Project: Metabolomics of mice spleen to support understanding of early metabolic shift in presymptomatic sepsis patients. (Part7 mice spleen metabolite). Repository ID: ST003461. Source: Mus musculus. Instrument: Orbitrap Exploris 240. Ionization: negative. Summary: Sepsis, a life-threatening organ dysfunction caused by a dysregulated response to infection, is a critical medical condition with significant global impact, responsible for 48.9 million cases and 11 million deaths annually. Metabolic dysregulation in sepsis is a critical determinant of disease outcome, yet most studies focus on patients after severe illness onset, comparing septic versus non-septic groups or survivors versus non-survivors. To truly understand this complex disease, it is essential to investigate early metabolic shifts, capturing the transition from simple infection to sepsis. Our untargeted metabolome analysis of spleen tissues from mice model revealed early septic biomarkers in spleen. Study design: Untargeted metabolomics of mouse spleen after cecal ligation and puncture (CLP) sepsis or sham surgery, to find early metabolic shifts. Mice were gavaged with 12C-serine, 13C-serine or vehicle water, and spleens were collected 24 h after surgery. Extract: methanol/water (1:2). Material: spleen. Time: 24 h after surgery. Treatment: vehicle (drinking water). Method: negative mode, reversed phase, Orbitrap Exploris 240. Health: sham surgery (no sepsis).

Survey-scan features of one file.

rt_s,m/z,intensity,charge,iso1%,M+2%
263,341.984,3.4e5,1,21,59
263,371.006,3.1e5,-,-,-
263,362.042,3.0e5,1,12,-
263,352.013,2.7e5,-,-,-
263,315.204,1.8e5,-,-,-
263,340.076,1.5e5,-,-,-
263,407.009,9.6e4,-,-,-
263,339.838,7.5e4,-,-,-
263,354.010,7.5e4,-,-,-
263,362.012,6.9e4,-,-,-
263,386.952,5.2e4,-,-,-
263,306.008,5.0e4,-,-,-
263,396.981,4.7e4,-,-,-
264,187.109,3.9e5,-,-,-
264,244.130,2.6e5,1,12,-
264,345.214,1.8e5,-,-,-
264,317.044,1.2e5,-,-,-
264,307.016,9.9e4,-,-,-
264,376.079,8.1e4,-,-,-
264,319.045,6.7e4,-,-,-
264,264.057,6.1e4,-,-,-
265,325.997,3.7e5,1,13,7
265,461.065,2.2e5,-,-,-
265,331.113,2.0e5,-,-,-
265,232.931,1.8e5,1,11,-
265,305.939,1.7e5,-,-,-
265,460.057,1.5e5,-,-,-
265,315.968,1.5e5,1,13,32
265,483.928,1.4e5,-,-,-
265,497.110,1.4e5,-,-,-
265,487.082,1.1e5,-,-,-
265,188.941,1.1e5,1,15,-
265,307.936,9.0e4,-,-,-
265,191.020,8.9e4,-,-,-
265,367.000,7.9e4,-,-,-
265,334.005,7.7e4,-,-,-
265,185.947,7.6e4,-,-,-
265,229.937,7.5e4,-,-,-
265,157.931,7.4e4,-,-,-
265,425.922,7.1e4,-,-,-
265,143.952,6.9e4,-,-,-
265,175.942,6.3e4,-,-,-
265,280.999,5.2e4,-,-,-
265,437.922,5.2e4,-,-,-
265,243.099,4.5e4,-,-,-
265,582.280,3.0e5,-,-,-
265,302.136,1.3e5,-,-,-
265,215.104,1.2e5,-,-,-
265,343.995,1.1e5,-,-,-
265,370.993,7.7e4,-,-,-
265,314.960,6.5e4,-,-,-
266,381.189,2.6e5,-,-,-
266,386.113,5.8e4,-,-,-
266,359.230,4.6e4,-,-,-
267,708.380,2.9e5,2,76,-
267,349.988,2.7e5,-,-,-
267,125.873,2.1e5,-,-,-
267,339.959,1.8e5,-,-,-
267,329.930,1.3e5,-,-,-
267,331.927,7.6e4,-,-,-
267,341.956,6.3e4,-,-,-
267,304.990,6.0e4,-,-,-
267,231.099,2.2e5,-,-,-
267,213.088,1.4e5,-,-,-
267,217.083,1.2e5,-,-,-
267,185.057,4.7e4,-,-,-
268,267.146,4.1e5,1,14,-
268,364.003,3.9e5,1,13,-
268,353.974,3.0e5,-,-,-
268,653.317,2.5e5,1,40,-
268,343.946,1.5e5,-,-,-
268,172.868,1.1e5,-,-,-
268,345.942,1.1e5,-,-,-
268,306.008,1.0e5,-,-,-
268,355.971,1.0e5,-,-,-
268,316.036,9.6e4,-,-,-
268,326.830,7.4e4,-,-,-
268,182.897,6.3e4,-,-,-
268,197.890,5.6e4,-,-,-
268,173.093,5.0e4,-,-,-
269,215.868,4.1e5,-,-,-
269,125.873,3.4e5,-,-,-
269,227.894,2.8e5,1,5,-
269,197.902,1.7e5,-,-,-
269,170.871,1.7e5,-,-,-
269,128.878,1.2e5,-,-,-
269,123.902,7.5e4,-,-,-
269,274.104,5.4e4,-,-,-
269,193.877,5.2e4,-,-,-
269,240.855,5.1e4,-,-,-
269,153.900,5.0e4,-,-,-
269,127.870,2.2e5,-,-,-
269,126.881,1.8e5,-,-,-
269,219.845,1.3e5,-,-,-
269,205.840,1.2e5,-,-,-
269,238.858,8.8e4,-,-,-
269,465.787,6.2e4,1,40,-
269,258.182,5.4e4,-,-,-
269,219.862,4.9e4,-,-,-
269,258.916,4.7e4,-,-,-
269,248.904,4.6e4,-,-,-
269,197.808,4.6e4,-,-,-
269,161.850,4.6e4,-,-,-
270,464.263,3.5e5,1,18,-
270,316.163,3.2e5,-,-,-
270,180.900,1.8e5,-,-,-
270,354.178,1.2e5,-,-,-
270,138.907,7.0e4,-,-,-
271,136.910,2.1e5,-,-,-
271,259.999,1.6e5,-,-,-
271,192.936,9.7e4,-,-,-
271,248.887,7.6e4,-,-,-
271,235.938,6.6e4,-,-,-
271,329.220,6.0e4,-,-,-
271,287.916,5.9e4,-,-,-
271,185.963,5.1e4,-,-,-
271,611.146,5.0e4,-,-,-
271,210.884,4.7e4,-,-,-
271,160.842,3.7e5,-,-,-
271,162.839,3.5e5,1,3,-
271,132.868,3.5e5,-,-,-
271,134.865,2.7e5,-,-,-
271,203.973,1.9e5,-,-,-
271,193.944,1.9e5,-,-,-
271,219.009,1.8e5,-,-,-
271,155.874,1.8e5,-,-,-
271,247.094,1.4e5,-,-,-
271,157.872,1.2e5,-,-,-
271,183.848,1.1e5,-,-,-
271,187.861,1.0e5,-,-,-
271,136.863,1.0e5,-,-,-
271,260.940,9.3e4,-,-,-
271,250.911,8.5e4,-,-,-
271,315.950,7.8e4,-,-,-
271,305.921,7.7e4,-,-,-
271,231.899,7.5e4,-,-,-
271,189.858,7.5e4,-,-,-
271,195.941,6.5e4,-,-,-
271,202.965,6.0e4,-,-,-
271,225.909,5.4e4,-,-,-
271,245.967,5.1e4,-,-,-
271,348.895,4.9e4,-,-,-
271,191.014,4.6e4,-,-,-
271,264.953,4.6e4,-,-,-
271,149.887,4.5e4,-,-,-
271,297.945,4.5e4,-,-,-
271,393.893,4.4e4,-,-,-
272,125.873,3.5e5,-,-,-
272,217.866,2.7e5,-,-,-
272,207.837,1.3e5,-,-,-
273,429.247,3.5e5,-,-,-
273,373.209,1.4e5,1,28,-
273,456.221,1.0e5,-,-,-
273,244.130,8.6e4,-,-,-
273,387.225,7.6e4,-,-,-
273,303.913,5.1e4,-,-,-
273,137.899,2.2e5,-,-,-
273,248.925,1.9e5,-,-,-
273,250.922,1.4e5,-,-,-
273,286.928,1.2e5,-,-,-
273,152.023,1.1e5,-,-,-
273,257.914,8.4e4,-,-,-
273,286.141,7.0e4,-,-,-
273,396.881,6.6e4,-,-,-
273,344.031,6.5e4,-,-,-
273,278.896,6.5e4,-,-,-
273,279.954,4.6e4,-,-,-
274,296.956,3.4e5,-,-,-
274,313.959,2.4e5,-,-,-
274,108.020,1.9e5,-,-,-
274,276.899,9.3e4,-,-,-
274,337.960,7.3e4,-,-,-
274,414.283,7.1e4,-,-,-
275,288.120,1.3e5,-,-,-
275,362.051,3.9e5,-,-,-
275,308.125,3.9e5,-,-,-
275,356.000,1.1e5,-,-,-
275,376.057,1.0e5,-,-,-
275,366.029,8.7e4,-,-,-
275,357.997,6.4e4,-,-,-
276,187.109,2.1e5,-,-,-
276,345.214,8.2e4,-,-,-
276,331.061,7.9e4,-,-,-
276,333.094,7.7e4,-,-,-
276,564.093,6.2e4,-,-,-
276,229.039,5.7e4,-,-,-
276,199.072,5.0e4,-,-,-
277,463.151,4.2e5,-,-,-
277,359.031,3.9e5,-,-,-
277,111.020,2.6e5,-,-,-
277,576.021,2.3e5,-,-,-
277,383.990,2.1e5,-,-,-
277,407.052,2.0e5,1,26,-
277,302.045,2.0e5,-,-,-
277,405.901,1.5e5,-,-,-
277,488.918,1.4e5,-,-,-
277,110.025,1.3e5,-,-,-
277,331.036,1.2e5,-,-,-
277,244.059,1.1e5,-,-,-
277,332.959,1.0e5,-,-,-
277,385.989,9.5e4,-,-,-
277,153.031,8.6e4,-,-,-
277,437.968,7.2e4,-,-,-
277,152.035,7.2e4,-,-,-
277,390.933,6.4e4,-,-,-
277,201.071,6.3e4,-,-,-
277,311.050,6.2e4,-,-,-
277,407.898,5.9e4,-,-,-
277,110.976,5.5e4,-,-,-
277,203.087,5.4e4,-,-,-
277,578.018,5.1e4,-,-,-
277,359.110,2.4e5,1,17,-
277,580.130,1.7e5,-,-,-
277,403.904,1.2e5,-,-,-
277,347.109,1.1e5,-,-,-
277,435.985,9.2e4,-,-,-
277,129.019,8.4e4,-,-,-
277,371.921,7.6e4,-,-,-
277,400.963,5.6e4,-,-,-
277,455.972,5.1e4,-,-,-
277,375.961,4.4e4,-,-,-
278,275.089,3.9e5,-,-,-
278,115.040,9.4e4,-,-,-
278,353.974,6.2e4,-,-,-
278,364.003,6.1e4,-,-,-
278,343.946,5.0e4,-,-,-
279,429.986,7.9e4,-,-,-
279,329.220,7.8e4,-,-,-
279,276.102,2.9e5,-,-,-
279,436.093,8.4e4,-,-,-
280,259.094,2.5e5,-,-,-
280,344.031,1.5e5,-,-,-
280,302.136,1.3e5,-,-,-
280,345.039,1.2e5,-,-,-
280,334.003,1.0e5,-,-,-
280,369.979,7.2e4,-,-,-
280,162.023,6.1e4,-,-,-
281,403.068,2.2e5,-,-,-
281,393.040,1.7e5,-,-,-
281,286.888,1.1e5,-,-,-
281,260.940,8.8e4,-,-,-
281,250.911,8.1e4,-,-,-
281,358.071,7.8e4,-,-,-
281,288.885,7.8e4,-,-,-
281,296.917,7.6e4,-,-,-
281,274.141,5.7e4,-,-,-
281,158.925,4.4e4,-,-,-
281,652.343,1.2e5,-,-,-
281,902.434,6.6e4,-,-,-
282,765.894,2.8e5,2,83,-
282,245.060,1.9e5,-,-,-
282,348.859,1.9e5,-,-,-
282,263.071,1.9e5,-,-,-
282,332.147,6.0e4,-,-,-
282,315.167,4.9e4,-,-,-
283,419.990,3.5e5,-,-,-
283,464.988,2.6e5,-,-,-
283,454.959,1.7e5,-,-,-
283,565.921,1.6e5,-,-,-
283,444.931,1.4e5,-,-,-
283,404.205,1.1e5,-,-,-
283,247.963,1.0e5,-,-,-
283,446.927,1.0e5,-,-,-
283,456.956,5.0e4,-,-,-
283,415.145,4.9e4,-,-,-
283,487.978,4.7e4,-,-,-
283,102.949,3.4e5,-,-,-
283,161.046,1.4e5,-,-,-
283,237.934,1.0e5,-,-,-
283,304.151,4.9e4,-,-,-
284,201.088,2.3e5,1,10,-
284,213.124,7.9e4,-,-,-
284,280.922,6.8e4,-,-,-
284,261.109,6.0e4,-,-,-
284,207.976,5.3e4,-,-,-
284,285.909,4.6e4,-,-,-
285,249.091,4.0e5,-,-,-
285,437.089,2.0e5,1,20,-
285,408.202,1.5e5,-,-,-
285,427.060,1.2e5,-,-,-
285,337.980,1.2e5,-,-,-
285,372.225,1.2e5,-,-,-
285,418.231,9.8e4,-,-,-
285,340.199,7.4e4,-,-,-
285,538.022,5.0e4,-,-,-
285,666.231,4.8e4,-,-,-
285,187.109,4.2e5,-,-,-
285,331.060,2.0e5,-,-,-
285,330.052,1.9e5,-,-,-
285,321.031,1.4e5,-,-,-
285,345.128,1.3e5,-,-,-
285,320.023,1.3e5,-,-,-
285,392.091,1.0e5,-,-,-
285,235.120,9.6e4,-,-,-
285,347.104,9.0e4,-,-,-
285,379.006,8.0e4,-,-,-
285,333.060,7.8e4,-,-,-
285,92.920,7.3e4,-,-,-
285,359.993,6.9e4,-,-,-
285,434.016,6.5e4,-,-,-
285,364.033,6.3e4,-,-,-
285,316.152,6.0e4,-,-,-
285,354.004,5.3e4,-,-,-
285,444.046,5.3e4,-,-,-
285,210.884,4.8e4,-,-,-
286,197.902,2.1e5,-,-,-
286,153.913,5.6e4,-,-,-
287,346.056,2.0e5,-,-,-
287,238.858,1.0e5,-,-,-
287,189.858,9.5e4,-,-,-
287,603.338,6.8e4,-,-,-
287,485.237,6.8e4,-,-,-
287,240.855,6.7e4,-,-,-
287,375.918,1.1e5,-,-,-
287,377.915,7.0e4,-,-,-
287,339.941,6.2e4,-,-,-
287,349.970,5.6e4,-,-,-
288,134.865,2.7e5,-,-,-
288,301.131,2.2e5,1,24,-
288,251.053,1.3e5,-,-,-
288,420.974,1.3e5,-,-,-
288,274.141,9.0e4,-,-,-
288,318.167,4.5e4,-,-,-
289,132.868,3.4e5,-,-,-
289,136.863,1.1e5,-,-,-
289,346.162,8.5e4,-,-,-
289,288.120,1.2e5,-,-,-
289,244.130,1.1e5,-,-,-
289,240.099,8.3e4,-,-,-
289,374.993,5.8e4,-,-,-
289,317.099,5.5e4,-,-,-
289,461.909,4.8e4,-,-,-
290,886.465,1.5e5,2,82,-
290,187.861,1.3e5,-,-,-
290,831.422,7.3e4,-,-,-
290,373.209,6.3e4,-,-,-
290,286.189,6.1e4,-,-,-
291,382.173,2.2e5,-,-,-
291,170.871,2.1e5,-,-,-
291,207.837,1.6e5,-,-,-
291,128.878,1.6e5,-,-,-
291,205.840,1.4e5,-,-,-
291,172.868,1.3e5,-,-,-
291,511.793,8.4e4,-,-,-
291,339.838,7.9e4,-,-,-
291,197.808,7.1e4,-,-,-
291,161.850,6.7e4,-,-,-
291,257.819,6.5e4,-,-,-
291,209.834,5.4e4,-,-,-
291,231.099,3.0e5,1,13,-
291,277.086,2.6e5,1,13,5
291,628.270,7.9e4,-,-,-
291,199.072,7.2e4,-,-,-
292,138.907,8.6e4,-,-,-
292,414.247,8.2e4,-,-,-
293,730.365,1.5e5,1,30,-
293,393.040,1.5e5,-,-,-
293,429.017,1.2e5,-,-,-
293,888.444,1.1e5,-,-,-
293,258.146,8.9e4,-,-,-
293,431.014,8.0e4,-,-,-
293,465.787,6.7e4,-,-,-
293,515.146,6.5e4,-,-,-
293,561.151,4.8e4,-,-,-
293,239.903,2.2e5,-,-,-
293,231.871,8.9e4,-,-,-
293,438.211,6.7e4,-,-,-
293,315.167,6.2e4,-,-,-
293,494.790,5.8e4,-,-,-
294,227.894,3.5e5,-,-,-
294,127.870,3.0e5,-,-,-
294,136.910,2.7e5,-,-,-
294,229.874,2.3e5,-,-,-
294,126.881,2.3e5,-,-,-
294,601.248,1.8e5,-,-,-
294,219.845,1.6e5,-,-,-
294,123.902,9.4e4,-,-,-
294,134.988,9.2e4,-,-,-
294,302.172,8.2e4,-,-,-
294,329.183,7.5e4,-,-,-
294,197.890,7.3e4,-,-,-
294,237.934,7.0e4,-,-,-
294,223.902,6.9e4,-,-,-
294,163.847,6.1e4,-,-,-
294,248.904,6.1e4,-,-,-
294,219.863,5.8e4,-,-,-
294,303.913,5.3e4,-,-,-
294,453.786,5.2e4,-,-,-
294,227.905,5.2e4,-,-,-
294,238.875,5.1e4,-,-,-
294,129.867,5.0e4,-,-,-
294,133.907,5.0e4,-,-,-
294,265.851,5.0e4,-,-,-
294,148.879,4.8e4,-,-,-
294,229.902,4.5e4,-,-,-
295,211.918,1.2e5,-,-,-
295,199.899,7.3e4,-,-,-
295,328.828,4.8e4,-,-,-
295,766.400,4.5e4,-,-,-
295,637.343,1.5e5,1,32,-
